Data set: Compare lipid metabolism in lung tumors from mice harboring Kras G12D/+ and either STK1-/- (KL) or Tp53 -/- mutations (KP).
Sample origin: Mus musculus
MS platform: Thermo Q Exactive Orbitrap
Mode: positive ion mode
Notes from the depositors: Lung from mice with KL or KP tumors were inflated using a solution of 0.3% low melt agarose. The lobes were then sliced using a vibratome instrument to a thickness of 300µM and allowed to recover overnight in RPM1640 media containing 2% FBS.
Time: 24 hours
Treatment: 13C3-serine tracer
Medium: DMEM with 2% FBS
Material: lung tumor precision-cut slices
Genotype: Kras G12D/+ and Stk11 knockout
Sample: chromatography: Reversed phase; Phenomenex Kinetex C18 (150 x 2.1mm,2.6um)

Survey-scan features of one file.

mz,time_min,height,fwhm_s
921.765,16.82,2.2e7,15
919.758,16.84,1.2e7,13
879.741,16.86,4.1e7,25
895.715,16.90,7.8e6,21
874.786,16.91,1.3e9,21
881.747,16.91,7.9e6,21
803.754,16.97,1.0e7,15
797.734,16.98,8.9e7,15
794.724,16.98,3.7e7,17
836.771,16.98,3.0e7,23
805.760,16.98,1.6e7,15
807.767,17.00,1.7e7,17
811.780,17.00,7.8e6,15
904.775,17.01,3.1e7,27
806.762,17.01,1.0e7,27
718.650,17.08,2.8e7,18
871.750,17.09,1.2e8,14
947.780,17.09,5.9e7,14
868.740,17.09,5.3e7,14
879.775,17.09,1.3e7,13
877.770,17.09,8.9e6,10
945.774,17.10,2.4e7,15
881.780,17.10,2.1e7,15
911.790,17.10,1.2e7,19
948.782,17.11,1.1e7,4
944.770,17.14,3.6e7,15
910.786,17.14,1.8e7,19
946.777,17.14,9.8e6,15
898.768,17.16,9.9e6,12
974.817,17.18,2.5e7,41
924.802,17.26,1.8e8,60
929.757,17.26,1.1e7,42
998.819,17.26,1.1e7,22
884.807,17.30,3.1e7,23
885.810,17.34,1.9e7,23
954.760,17.40,8.6e6,17
948.801,17.42,1.8e8,18
953.757,17.43,1.4e7,16
923.781,17.45,3.4e7,13
862.786,17.45,1.3e7,23
920.771,17.49,1.9e7,14
856.776,17.56,1.1e7,21
822.745,17.57,7.7e6,16
823.749,17.58,6.8e7,16
880.775,17.58,2.3e7,18
971.780,17.59,5.8e7,15
820.739,17.59,3.4e7,16
930.791,17.59,3.2e7,18
968.770,17.59,3.0e7,15
857.780,17.59,8.7e6,20
951.817,17.60,1.5e7,32
894.755,17.62,5.1e7,15
847.749,17.64,8.3e7,14
895.758,17.65,3.0e7,16
900.801,17.66,1.3e8,19
844.739,17.66,5.8e7,14
668.634,17.66,3.1e7,16
897.765,17.67,8.8e7,15
673.589,17.71,1.1e7,17
905.757,17.72,8.6e6,18
